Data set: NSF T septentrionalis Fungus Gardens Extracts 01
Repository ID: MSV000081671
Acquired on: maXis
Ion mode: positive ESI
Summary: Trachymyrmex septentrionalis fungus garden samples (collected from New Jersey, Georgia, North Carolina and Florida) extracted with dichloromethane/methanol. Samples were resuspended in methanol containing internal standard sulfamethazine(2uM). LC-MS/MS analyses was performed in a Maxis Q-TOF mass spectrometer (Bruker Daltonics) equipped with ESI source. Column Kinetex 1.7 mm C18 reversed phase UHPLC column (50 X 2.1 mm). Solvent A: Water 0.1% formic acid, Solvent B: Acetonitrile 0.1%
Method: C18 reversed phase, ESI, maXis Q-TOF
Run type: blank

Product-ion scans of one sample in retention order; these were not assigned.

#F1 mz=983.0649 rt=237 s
{"MZ": [259.1261, 331.2301, 342.0219, 418.5146, 451.8880, 452.4518, 610.8299, 666.7868, 688.7441, 703.4004, 756.1509, 774.5155, 798.9551, 870.4457, 922.0115, 923.0070, 924.0182, 943.9880],
 "ab": [10, 9, 12, 9, 12, 13, 12, 11, 10, 13, 11, 10, 9, 9, 100, 41, 14, 12]}

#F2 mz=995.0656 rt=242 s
{"MZ": [217.0443, 240.8801, 366.8498, 382.2316, 479.8013, 572.6572, 591.8737, 604.8980, 618.9144, 636.6675, 694.5697, 701.7874, 719.1378, 760.8134, 920.5814, 922.0146, 923.0231, 957.8558],
 "ab": [12, 12, 11, 9, 14, 9, 13, 11, 13, 12, 10, 12, 11, 13, 12, 100, 15, 15]}

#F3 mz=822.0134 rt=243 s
{"MZ": [280.9328, 320.9348, 375.0334, 380.0443, 401.1624, 406.9720, 481.0432, 541.0095, 542.3158, 546.9551, 579.8638, 598.1061, 614.9394, 623.2274, 664.9235, 733.0411, 771.1351, 822.0157],
 "ab": [9, 14, 10, 14, 11, 12, 8, 9, 15, 12, 8, 11, 8, 12, 9, 10, 8, 100]}

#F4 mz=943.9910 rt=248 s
{"MZ": [377.4605, 386.4684, 396.4779, 430.1029, 464.7675, 480.4820, 498.2347, 499.4865, 573.6741, 597.0250, 597.8631, 620.7170, 656.1581, 790.9259, 790.9974, 906.5641, 922.0428, 943.9850],
 "ab": [7, 6, 8, 6, 5, 8, 6, 6, 7, 5, 9, 7, 5, 6, 6, 7, 5, 100]}

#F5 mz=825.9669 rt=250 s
{"MZ": [253.1356, 367.9736, 376.9233, 414.7490, 438.0196, 453.8346, 466.8960, 501.8154, 544.1284, 599.3213, 628.8467, 636.6984, 654.7886, 734.9531, 747.4111, 774.8426, 823.0240, 825.9644],
 "ab": [11, 13, 11, 8, 9, 8, 9, 12, 9, 16, 11, 15, 9, 10, 8, 9, 13, 100]}

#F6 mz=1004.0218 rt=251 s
{"MZ": [175.0392, 348.0009, 379.0323, 398.9159, 439.9350, 533.8813, 546.4973, 602.8744, 678.7433, 711.8824, 741.7599, 794.7798, 820.7682, 901.9995, 943.9969, 944.9995, 946.0100, 966.4434],
 "ab": [17, 9, 12, 13, 12, 12, 14, 9, 15, 10, 12, 13, 9, 13, 100, 22, 9, 11]}

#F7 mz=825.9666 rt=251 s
{"MZ": [223.1871, 268.8064, 324.0359, 347.0730, 387.0556, 400.8904, 419.8764, 457.2476, 502.6741, 546.7944, 620.4220, 626.2266, 661.1180, 691.1056, 765.0521, 822.0240, 823.0340, 825.9705],
 "ab": [12, 11, 18, 20, 12, 16, 17, 10, 12, 15, 11, 12, 14, 14, 14, 23, 14, 100]}

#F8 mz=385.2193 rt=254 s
{"MZ": [169.0974, 220.9625, 277.9815, 293.1021, 298.7203, 321.2074, 342.8702, 359.2252, 385.2212],
 "ab": [12, 21, 10, 14, 5, 14, 12, 19, 100]}

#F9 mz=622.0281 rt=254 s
{"MZ": [248.9250, 260.9149, 272.9901, 290.9422, 336.9207, 364.8835, 370.6768, 393.9572, 444.9093, 455.9846, 456.9945, 463.9581, 466.8968, 477.0558, 489.0518, 540.0121, 568.0977, 622.0305],
 "ab": [14, 11, 12, 8, 12, 9, 13, 10, 12, 12, 8, 9, 9, 9, 8, 13, 8, 100]}

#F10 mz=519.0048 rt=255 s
{"MZ": [225.0354, 289.9771, 297.0247, 312.9594, 350.1577, 356.9508, 370.0143, 386.4741, 386.9834, 395.4834, 399.1725, 415.1313, 424.4744, 425.0257, 433.4752, 442.4746, 451.4926, 480.4820],
 "ab": [67, 50, 66, 52, 73, 56, 50, 99, 49, 92, 61, 89, 53, 58, 100, 94, 74, 79]}

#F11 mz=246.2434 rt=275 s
{"MZ": [187.1158, 225.9866, 228.2336, 230.0882, 244.2083, 246.2410],
 "ab": [10, 10, 27, 8, 13, 100]}

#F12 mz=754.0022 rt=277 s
{"MZ": [305.1711, 363.2171, 420.8744, 431.8282, 471.1299, 493.9345, 497.3960, 540.7528, 549.5294, 598.8759, 599.5156, 606.9351, 649.0190, 652.8891, 673.1353, 697.1385, 711.9600, 712.9498],
 "ab": [12, 18, 15, 13, 14, 17, 13, 11, 15, 12, 13, 11, 12, 12, 12, 17, 100, 24]}

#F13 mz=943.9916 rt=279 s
{"MZ": [207.1006, 229.0914, 380.9973, 433.4713, 480.5174, 489.4800, 506.8170, 623.2974, 637.6760, 657.9659, 680.6732, 683.0825, 686.7406, 694.7993, 764.5821, 782.0463, 902.0170, 943.9904],
 "ab": [5, 5, 6, 5, 6, 5, 4, 7, 4, 6, 4, 4, 4, 4, 5, 5, 6, 100]}

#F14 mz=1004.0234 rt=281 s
{"MZ": [214.8941, 266.8230, 338.9931, 433.9697, 463.5026, 506.8604, 538.9499, 588.9429, 669.1400, 696.3649, 738.9202, 769.5178, 868.2128, 888.9255, 908.8870, 943.9926, 944.9966, 946.9731],
 "ab": [12, 11, 16, 11, 11, 11, 15, 18, 14, 18, 11, 13, 11, 10, 11, 100, 37, 11]}

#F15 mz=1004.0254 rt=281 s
{"MZ": [287.0790, 369.3547, 479.8597, 573.4728, 645.7983, 659.9778, 739.1632, 753.0005, 770.0890, 782.6729, 788.9742, 797.1929, 800.0115, 815.4587, 922.0199, 941.0504, 943.9951, 944.9960],
 "ab": [20, 14, 18, 14, 15, 18, 25, 16, 16, 14, 21, 17, 17, 19, 17, 15, 100, 31]}

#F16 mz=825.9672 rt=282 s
{"MZ": [352.8506, 356.9531, 394.3010, 412.8083, 440.8626, 473.0597, 494.9305, 522.9556, 591.1006, 594.5091, 596.7434, 598.2478, 686.0205, 736.9082, 751.8483, 792.9664, 822.0247, 825.9654],
 "ab": [13, 11, 14, 11, 10, 11, 10, 10, 13, 15, 11, 11, 17, 12, 12, 12, 14, 100]}

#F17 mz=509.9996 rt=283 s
{"MZ": [224.1072, 266.9737, 330.9768, 334.8766, 345.0257, 347.2510, 368.9628, 378.9797, 386.4749, 395.4845, 397.9833, 410.9997, 424.9922, 432.4725, 433.9372, 442.4869, 454.9387, 507.4935],
 "ab": [23, 22, 68, 26, 22, 33, 46, 30, 50, 100, 24, 27, 36, 25, 53, 59, 32, 30]}

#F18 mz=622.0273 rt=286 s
{"MZ": [212.9689, 273.9789, 323.3980, 355.9756, 358.7939, 361.9875, 365.1835, 407.0442, 435.3346, 456.0027, 459.0534, 480.4854, 484.8837, 505.0575, 524.8599, 540.0123, 540.9990, 622.0305],
 "ab": [9, 11, 9, 9, 8, 13, 8, 16, 12, 9, 9, 12, 14, 18, 11, 13, 14, 100]}

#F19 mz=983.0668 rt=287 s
{"MZ": [188.9238, 233.1091, 355.0627, 433.0352, 464.9822, 467.8612, 476.1299, 487.9929, 490.4129, 536.0215, 599.1486, 657.9204, 773.9807, 779.9760, 780.9913, 797.7877, 825.8900, 922.0065],
 "ab": [14, 16, 15, 11, 13, 14, 14, 13, 14, 13, 12, 15, 14, 11, 12, 14, 12, 100]}

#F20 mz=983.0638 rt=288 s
{"MZ": [173.0773, 324.9994, 361.2031, 385.8712, 522.9496, 523.5195, 639.9136, 688.0696, 692.3428, 758.5972, 775.7222, 798.1785, 814.6428, 922.0045, 922.0999, 923.0154, 924.0294, 960.7184],
 "ab": [8, 11, 9, 16, 10, 13, 11, 11, 7, 11, 7, 16, 10, 100, 12, 34, 9, 10]}

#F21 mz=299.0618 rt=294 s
{"MZ": [184.8294, 208.0260, 256.0533, 261.0932, 265.0272, 266.0199, 266.9986, 268.9763, 280.0948, 281.0524, 282.0524, 283.0334, 285.0262, 297.0948, 299.0590],
 "ab": [4, 10, 5, 10, 17, 7, 20, 10, 10, 66, 5, 30, 8, 13, 100]}

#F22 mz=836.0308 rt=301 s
{"MZ": [249.0222, 252.1769, 267.1517, 295.1916, 296.9321, 406.9712, 442.2298, 494.9028, 540.8904, 581.9971, 605.1167, 648.8259, 676.0057, 680.6641, 715.0330, 807.9982, 834.1917, 836.0299],
 "ab": [13, 12, 15, 22, 15, 15, 12, 15, 19, 16, 18, 16, 13, 13, 16, 100, 13, 42]}

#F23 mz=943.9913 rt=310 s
{"MZ": [237.9770, 381.9188, 446.9304, 481.4886, 498.4942, 628.6225, 662.7767, 668.7059, 713.9337, 741.0032, 746.1426, 773.7526, 806.0109, 843.9780, 852.9930, 888.8663, 901.9806, 943.9921],
 "ab": [4, 5, 4, 10, 5, 5, 7, 5, 5, 5, 4, 5, 5, 7, 5, 4, 7, 100]}

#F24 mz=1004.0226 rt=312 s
{"MZ": [303.1934, 457.0577, 500.9559, 556.7798, 618.9357, 636.8873, 644.8677, 697.3616, 787.4805, 806.3999, 829.1428, 856.7531, 885.1514, 940.3179, 943.9987, 944.9863, 945.0297, 971.9247],
 "ab": [10, 12, 7, 9, 11, 7, 8, 9, 10, 13, 10, 8, 9, 11, 100, 10, 21, 8]}

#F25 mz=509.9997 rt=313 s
{"MZ": [214.9665, 318.9707, 318.9858, 330.9747, 333.9087, 348.9795, 372.9561, 386.4765, 395.9959, 404.4823, 424.4797, 430.9453, 433.4756, 442.4866, 447.0854, 451.5033, 473.9348, 498.4831],
 "ab": [49, 49, 48, 70, 45, 46, 37, 97, 50, 40, 100, 37, 55, 50, 40, 68, 37, 51]}

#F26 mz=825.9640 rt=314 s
{"MZ": [328.1465, 358.1365, 371.0154, 376.9088, 410.1060, 493.6914, 499.0334, 556.4627, 602.0192, 630.6606, 651.8747, 660.4750, 693.6528, 716.9595, 725.9233, 754.8026, 821.9963, 825.9720],
 "ab": [12, 15, 12, 11, 15, 11, 13, 14, 14, 13, 14, 11, 12, 11, 11, 11, 19, 100]}

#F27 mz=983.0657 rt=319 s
{"MZ": [426.3879, 458.5179, 570.8812, 573.0079, 608.8495, 644.8854, 649.2635, 654.9912, 682.8757, 703.4480, 703.9615, 723.5092, 733.3200, 797.0431, 807.0824, 823.5947, 922.0206, 923.0093],
 "ab": [20, 16, 15, 14, 14, 14, 15, 14, 18, 13, 13, 13, 12, 13, 14, 13, 100, 19]}

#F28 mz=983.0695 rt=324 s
{"MZ": [432.9379, 522.7784, 524.2444, 535.1672, 537.0148, 546.4788, 566.6976, 640.9418, 659.6930, 671.0695, 678.6445, 684.9323, 712.7679, 777.1729, 834.8811, 862.5236, 922.0112, 923.0089],
 "ab": [12, 15, 16, 12, 15, 14, 13, 19, 15, 12, 13, 12, 15, 14, 14, 16, 100, 22]}

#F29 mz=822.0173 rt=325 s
{"MZ": [274.9839, 278.8480, 381.0216, 452.8180, 556.9903, 589.0054, 592.8911, 596.8400, 618.1494, 631.7537, 632.5580, 640.8036, 689.6906, 689.9996, 693.9419, 714.9883, 738.9845, 822.0204],
 "ab": [17, 12, 13, 12, 12, 19, 13, 14, 12, 14, 12, 14, 15, 14, 18, 16, 15, 100]}

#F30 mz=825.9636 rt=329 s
{"MZ": [184.0752, 327.0612, 341.0227, 412.2244, 432.8532, 454.0140, 468.0348, 489.8641, 568.9855, 603.4966, 605.8539, 635.1733, 669.9365, 693.9587, 715.9209, 716.9556, 726.8599, 825.9658],
 "ab": [10, 11, 17, 12, 11, 14, 14, 11, 13, 11, 12, 10, 15, 11, 12, 14, 10, 100]}

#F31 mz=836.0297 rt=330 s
{"MZ": [262.8381, 328.2480, 344.9165, 356.1793, 428.2221, 428.8218, 460.3164, 467.0262, 476.9215, 575.5074, 576.5005, 632.8325, 675.9813, 722.0597, 749.3823, 807.9993, 809.1850, 836.0302],
 "ab": [13, 15, 12, 12, 14, 14, 20, 14, 13, 12, 17, 12, 20, 17, 12, 100, 14, 87]}

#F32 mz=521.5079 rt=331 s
{"MZ": [263.8857, 341.1281, 354.0245, 361.9084, 406.3148, 406.9951, 408.1818, 427.0420, 432.4795, 433.9395, 442.4853, 449.0556, 451.4935, 453.9571, 459.7883, 482.9771, 499.0707, 500.6789],
 "ab": [18, 51, 34, 36, 27, 32, 32, 16, 47, 100, 34, 23, 29, 50, 17, 28, 26, 23]}

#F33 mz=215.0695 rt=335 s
{"MZ": [184.1109, 185.1170, 194.0829, 195.0598, 196.1158, 204.0612],
 "ab": [100, 20, 28, 23, 24, 31]}

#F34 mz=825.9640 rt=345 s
{"MZ": [290.0829, 304.8288, 435.8992, 456.2614, 581.9298, 613.1506, 648.0121, 654.7665, 655.0759, 662.8870, 671.8692, 692.4069, 718.9583, 757.7794, 768.9517, 773.5276, 822.0322, 825.9655],
 "ab": [10, 8, 8, 8, 7, 8, 9, 10, 9, 8, 7, 11, 7, 10, 7, 9, 14, 100]}

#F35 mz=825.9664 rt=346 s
{"MZ": [250.0119, 442.2187, 468.8210, 509.9188, 562.4514, 607.0478, 631.3809, 676.9377, 693.9561, 694.9801, 699.8529, 720.1227, 766.9653, 785.0250, 791.5955, 793.3490, 822.0129, 825.9617],
 "ab": [13, 12, 11, 12, 11, 11, 12, 11, 9, 13, 12, 14, 11, 14, 11, 10, 11, 100]}

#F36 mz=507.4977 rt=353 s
{"MZ": [188.9588, 219.1085, 258.9560, 280.9645, 283.0761, 284.9391, 302.8511, 355.8792, 359.2412, 377.9309, 406.9185, 411.9445, 413.0335, 427.2801, 432.9946, 437.1209, 442.4875, 486.8157],
 "ab": [75, 43, 48, 61, 54, 51, 57, 57, 65, 44, 51, 50, 44, 50, 65, 60, 89, 100]}

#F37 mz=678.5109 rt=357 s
{"MZ": [221.2215, 223.1309, 237.0217, 267.9857, 272.0598, 314.9155, 354.7205, 371.0337, 402.8257, 470.1678, 482.9706, 486.8753, 505.7304, 523.4734, 524.4799, 557.8841, 596.9974, 616.9975],
 "ab": [11, 12, 10, 12, 17, 14, 13, 15, 12, 12, 11, 15, 12, 100, 28, 12, 12, 11]}

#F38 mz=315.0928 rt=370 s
{"MZ": [207.0304, 208.0323, 209.0060, 209.0373, 223.0636, 224.0660, 225.0422, 226.0442, 227.0248, 228.0272, 234.1658, 281.0501, 283.0307, 284.0291, 284.0601, 285.0268, 299.0610, 300.0657],
 "ab": [14, 5, 6, 8, 21, 10, 100, 17, 26, 7, 5, 10, 12, 8, 5, 5, 23, 5]}

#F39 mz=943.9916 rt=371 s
{"MZ": [234.9146, 339.2988, 353.1595, 404.9991, 409.2137, 480.9778, 489.4921, 587.6508, 589.9858, 604.5648, 636.9874, 649.0008, 772.8251, 846.2178, 883.0221, 894.8442, 906.5220, 943.9936],
 "ab": [13, 12, 11, 10, 9, 13, 11, 11, 13, 13, 10, 13, 10, 8, 10, 9, 11, 100]}

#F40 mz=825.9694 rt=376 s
{"MZ": [205.0309, 234.8400, 278.9483, 322.0841, 353.2711, 474.7993, 489.2356, 496.4331, 518.0309, 531.2170, 537.4703, 586.6562, 589.5233, 625.1251, 656.0513, 682.8349, 822.0175, 825.9677],
 "ab": [11, 11, 9, 7, 10, 14, 7, 7, 8, 8, 9, 8, 9, 10, 8, 8, 16, 100]}

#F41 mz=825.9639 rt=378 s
{"MZ": [225.9507, 278.9509, 279.1713, 293.2185, 349.9016, 449.9134, 486.2325, 548.1697, 600.9872, 622.7234, 641.4111, 668.5848, 678.6535, 693.9452, 695.9696, 764.8924, 791.2355, 825.9725],
 "ab": [16, 14, 20, 19, 20, 17, 11, 14, 13, 12, 17, 15, 12, 20, 20, 18, 16, 100]}

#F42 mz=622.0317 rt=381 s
{"MZ": [211.0258, 268.8283, 324.1406, 328.8817, 334.8664, 360.9531, 383.9589, 390.3902, 393.9687, 395.0586, 402.9866, 417.0946, 425.2611, 471.0470, 530.9810, 558.0110, 593.2739, 622.0310],
 "ab": [13, 9, 11, 11, 11, 10, 9, 17, 12, 13, 11, 17, 15, 9, 12, 11, 10, 100]}

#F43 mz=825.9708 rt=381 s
{"MZ": [195.0040, 290.9238, 291.3450, 329.0278, 413.1243, 446.0400, 513.0345, 561.9095, 576.5120, 615.0439, 631.5753, 655.1249, 663.9951, 668.8491, 697.3173, 706.1058, 776.1192, 825.9633],
 "ab": [21, 16, 14, 15, 17, 21, 15, 14, 16, 14, 16, 17, 14, 21, 21, 16, 16, 100]}

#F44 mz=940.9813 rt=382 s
{"MZ": [267.1728, 372.6907, 451.4904, 480.4831, 507.4962, 531.2490, 541.1757, 565.1570, 589.7777, 712.9147, 741.1316, 747.8231, 782.9309, 860.9919, 885.3164, 886.0361, 903.2600, 924.0203],
 "ab": [39, 51, 53, 100, 58, 49, 60, 69, 51, 51, 57, 42, 42, 48, 43, 43, 51, 60]}

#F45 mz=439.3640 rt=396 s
{"MZ": [175.1167, 181.0010, 265.1614, 266.8890, 269.9481, 312.9925, 335.3022, 341.3173, 343.2080, 363.0581, 367.2471, 380.3177, 383.1584, 403.3140, 420.3773, 422.3399, 437.1873, 439.3610],
 "ab": [15, 10, 13, 10, 11, 14, 10, 19, 10, 9, 13, 34, 15, 10, 9, 21, 9, 100]}

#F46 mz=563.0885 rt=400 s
{"MZ": [223.0734, 231.0034, 236.8592, 285.0466, 288.0073, 301.0551, 321.9118, 323.2449, 341.2072, 359.0348, 381.9164, 411.0111, 419.0063, 422.0006, 453.8066, 489.2402, 560.3293, 563.0881],
 "ab": [6, 7, 5, 8, 6, 6, 5, 8, 7, 5, 11, 7, 8, 6, 6, 8, 9, 100]}

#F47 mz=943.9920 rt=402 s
{"MZ": [300.2896, 302.0639, 344.1405, 364.9715, 370.7683, 433.4771, 502.8762, 517.2942, 519.0618, 587.0077, 594.9572, 598.3813, 620.5783, 672.4952, 682.6317, 875.4341, 908.4692, 943.9958],
 "ab": [14, 14, 13, 12, 11, 14, 15, 11, 14, 12, 14, 12, 11, 11, 37, 18, 14, 100]}

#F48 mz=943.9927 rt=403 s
{"MZ": [204.0831, 246.0981, 286.9901, 293.2068, 302.8078, 335.2880, 349.0106, 547.9163, 649.3706, 661.0119, 664.2971, 682.6204, 686.7896, 700.0316, 739.2634, 806.9848, 888.8043, 943.9940],
 "ab": [11, 9, 8, 8, 10, 8, 10, 7, 9, 7, 9, 7, 8, 12, 9, 8, 7, 100]}

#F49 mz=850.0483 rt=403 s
{"MZ": [299.2549, 300.2622, 609.6718, 808.0020, 809.0045, 810.0060],
 "ab": [12, 10, 3, 100, 16, 5]}

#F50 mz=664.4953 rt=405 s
{"MZ": [207.2109, 233.0781, 268.2682, 299.2613, 310.0829, 319.9388, 324.9865, 341.3204, 370.8680, 422.3039, 445.9535, 459.5381, 459.7284, 505.1763, 519.1411, 523.4677, 524.4717, 602.5338],
 "ab": [17, 15, 15, 22, 18, 25, 21, 27, 15, 17, 28, 19, 18, 14, 21, 100, 62, 17]}

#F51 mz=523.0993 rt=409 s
{"MZ": [225.0425, 226.0461, 257.0126, 269.0047, 299.0590, 317.1957, 329.1998, 341.0349, 342.0138, 344.9748, 400.9864, 402.9799, 418.9963, 419.9916, 421.0106, 433.9481, 434.0533, 460.1315],
 "ab": [97, 21, 13, 12, 22, 15, 13, 14, 13, 23, 37, 20, 100, 44, 20, 23, 12, 13]}

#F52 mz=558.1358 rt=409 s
{"MZ": [208.9232, 225.0495, 247.0085, 266.9879, 285.0094, 299.0583, 341.0148, 342.0138, 343.1936, 345.0051, 345.9752, 355.0686, 359.0267, 360.0217, 361.0247, 365.0938, 415.0487, 416.0369],
 "ab": [17, 27, 33, 16, 41, 28, 58, 24, 19, 17, 19, 39, 100, 40, 20, 20, 33, 19]}

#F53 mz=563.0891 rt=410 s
{"MZ": [223.0137, 226.0392, 227.0361, 261.8760, 282.0676, 285.0249, 287.0030, 288.0102, 298.9208, 304.9215, 347.0054, 357.0599, 360.0416, 362.0345, 406.0415, 513.1586, 525.0287, 563.0891],
 "ab": [8, 10, 9, 9, 10, 7, 15, 8, 10, 9, 9, 8, 12, 8, 8, 7, 8, 100]}

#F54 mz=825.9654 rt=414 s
{"MZ": [340.7661, 362.1248, 372.8139, 409.8455, 460.2104, 511.2977, 513.0403, 567.3983, 572.1735, 589.5290, 653.5339, 654.7292, 667.2568, 708.4548, 747.8592, 748.4802, 759.0280, 825.9646],
 "ab": [10, 16, 12, 12, 12, 10, 12, 13, 13, 20, 11, 13, 15, 12, 13, 11, 13, 100]}

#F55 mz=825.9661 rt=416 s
{"MZ": [299.2435, 326.8989, 387.1642, 441.1582, 451.1964, 531.3034, 547.0021, 576.5188, 597.0875, 614.8990, 633.5665, 662.3716, 680.6013, 682.6835, 723.7551, 755.0876, 771.4788, 825.9683],
 "ab": [16, 12, 11, 11, 13, 17, 12, 18, 18, 17, 13, 12, 15, 14, 11, 13, 11, 100]}

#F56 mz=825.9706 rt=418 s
{"MZ": [194.9966, 280.9815, 294.9493, 371.0311, 413.2993, 482.5204, 497.1759, 506.1416, 515.0836, 559.8630, 578.5360, 609.7784, 631.8745, 654.1361, 709.3338, 712.2927, 822.0253, 825.9770],
 "ab": [19, 15, 17, 19, 11, 14, 12, 13, 11, 17, 13, 19, 12, 11, 12, 11, 15, 100]}

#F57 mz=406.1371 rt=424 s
{"MZ": [207.0350, 208.0330, 209.0094, 223.0638, 224.0634, 225.0427, 226.0412, 227.0322, 228.0190, 228.9960, 281.0490, 282.0480, 299.0617, 300.0621, 301.0601],
 "ab": [13, 4, 7, 49, 11, 100, 17, 11, 4, 3, 15, 5, 34, 10, 12]}

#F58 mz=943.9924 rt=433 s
{"MZ": [366.0394, 389.9133, 414.0373, 427.8512, 480.4733, 500.0203, 533.0307, 557.2050, 578.3184, 664.2855, 672.3860, 683.6447, 781.9025, 829.6829, 831.4850, 905.5267, 940.1704, 943.9895],
 "ab": [20, 14, 19, 14, 21, 17, 16, 14, 18, 18, 17, 17, 15, 15, 14, 20, 14, 100]}

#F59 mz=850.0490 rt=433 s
{"MZ": [193.0475, 299.2576, 300.2574, 301.2659, 338.9251, 418.6992, 808.0018, 809.0144, 850.0485],
 "ab": [4, 33, 3, 5, 3, 4, 100, 24, 4]}

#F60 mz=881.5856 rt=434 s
{"MZ": [168.0683, 184.0363, 193.1020, 206.0279, 231.0516, 248.0417, 249.0656, 266.0393, 273.0641, 284.0544, 291.0754, 309.0804, 323.1114, 327.0923, 333.0147, 444.2523, 569.2289, 700.7711],
 "ab": [17, 33, 23, 15, 27, 60, 22, 33, 16, 48, 100, 21, 26, 50, 13, 13, 19, 12]}
